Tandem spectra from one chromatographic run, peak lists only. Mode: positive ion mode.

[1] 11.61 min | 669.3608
70.070[33]
155.082[21]
184.166[25]
185.178[19]
213.122[61]
254.142[21]
268.135[35]
286.136[19]
311.164[20]
313.106[20]
369.221[64]
377.231[32]
383.211[25]
426.236[100]
479.255[47]
479.279[18]
480.228[31]
480.254[37]
497.279[25]
518.870[38]
525.290[26]
526.292[91]
535.235[45]
535.275[32]
554.292[56]
564.258[20]
604.285[21]
618.909[28]

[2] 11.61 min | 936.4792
438.208[5]
481.242[4]
509.233[17]
580.313[5]
608.301[36]
610.320[33]
647.319[8]
665.320[17]
667.343[4]
764.380[17]
780.389[100]
821.428[5]
936.485[31]

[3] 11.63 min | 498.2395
70.066[37]
72.083[37]
116.072[32]
171.078[57]
173.092[57]
187.101[47]
205.081[36]
213.119[41]
215.146[31]
270.121[32]
270.153[41]
284.183[33]
335.129[51]
339.173[30]
348.128[42]
355.231[37]
383.180[60]
385.202[44]
398.171[75]
406.109[45]
420.666[59]
424.327[40]
430.198[52]
440.271[41]
444.168[100]
465.207[30]
480.170[61]
480.228[41]

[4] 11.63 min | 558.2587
70.066[44]
72.083[31]
127.081[21]
155.078[27]
159.088[41]
171.075[19]
173.096[48]
187.108[27]
189.089[100]
245.097[34]
268.133[42]
339.195[61]
344.143[54]
357.147[28]
406.659[29]
412.186[37]
414.232[22]
429.189[30]
430.195[30]
439.199[31]
456.737[23]
499.535[33]
506.227[33]
511.248[83]
514.696[58]
517.664[75]
522.261[33]
536.199[85]

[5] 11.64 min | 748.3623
155.083[34]
171.080[26]
173.091[33]
174.094[24]
189.085[100]
242.111[28]
268.128[33]
269.152[18]
286.141[33]
300.116[39]
323.214[19]
345.173[17]
357.144[29]
359.145[23]
396.193[32]
468.257[23]
493.280[27]
536.250[28]
539.252[25]
565.316[29]
614.324[23]
619.280[20]
633.270[28]
641.302[17]
654.317[27]
697.377[32]
739.327[36]
748.354[39]

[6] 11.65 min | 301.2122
132.103[5]
142.123[87]
197.130[12]
211.092[7]
239.069[11]
243.133[29]
255.122[7]
255.209[6]
283.060[7]
283.107[96]
301.212[100]

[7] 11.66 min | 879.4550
187.107[5]
357.184[10]
454.231[79]
511.255[39]
523.282[5]
624.269[4]
636.314[5]
721.344[4]
721.383[16]
722.377[3]
778.428[7]
861.452[7]
879.457[100]

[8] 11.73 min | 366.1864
122.053[32]
123.119[3]
148.067[2]
202.104[5]
285.168[3]
285.191[3]
366.188[100]

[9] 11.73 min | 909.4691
171.077[5]
302.131[15]
353.218[9]
359.157[7]
381.213[13]
410.252[5]
438.230[16]
551.266[6]
551.317[12]
569.277[6]
569.313[6]
580.333[4]
608.324[6]
608.370[5]
739.362[100]

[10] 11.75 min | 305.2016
102.092[25]
123.115[34]
124.126[8]
143.094[33]
145.047[13]
162.078[9]
173.122[11]
184.132[9]
189.119[7]
193.140[54]
202.104[100]
203.100[13]
215.115[14]
223.822[38]
227.143[22]
228.120[9]
245.144[24]
246.140[32]
251.180[16]
259.102[10]
265.163[42]
284.185[14]
287.148[8]
302.187[18]
302.198[43]
303.197[7]
303.212[18]
305.199[68]

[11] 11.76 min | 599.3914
166.159[1]
184.169[10]
202.108[1]
216.122[9]
242.139[1]
285.183[1]
298.202[11]
302.196[2]
385.271[4]
459.273[1]
467.344[1]
499.304[6]
599.390[100]

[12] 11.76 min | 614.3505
157.097[6]
189.087[38]
197.160[6]
211.146[4]
214.118[7]
225.158[9]
228.141[7]
256.164[7]
270.180[5]
285.193[7]
299.207[23]
302.171[7]
313.189[40]
324.224[14]
327.202[52]
341.264[7]
381.252[7]
397.233[5]
398.276[100]
408.258[7]
426.271[74]
614.345[9]

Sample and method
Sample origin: Aspergillus sydowii
Mass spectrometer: TripleTOF 5600
Preparation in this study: Cell-free supernatant lyophilized, extracted with cold acetone, resuspended in water:acetonitrile 95:5. Phenyl-Hexyl nanoLC, TripleTOF 5600+ ESI positive, data-dependent acquisition.
Study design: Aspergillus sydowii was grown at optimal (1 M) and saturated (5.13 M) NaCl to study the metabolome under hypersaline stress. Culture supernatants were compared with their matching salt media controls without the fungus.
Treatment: 1 M NaCl (optimal)
Material: culture supernatant
Time: 4 days
Method: TripleTOF 5600+ positive, Phenyl-Hexyl nanoLC
Strain: EXF-12860
Project: Untargeted Metabolomics of cell-free extracts from Aspergillus sydowii grown under low- and high-salt conditions
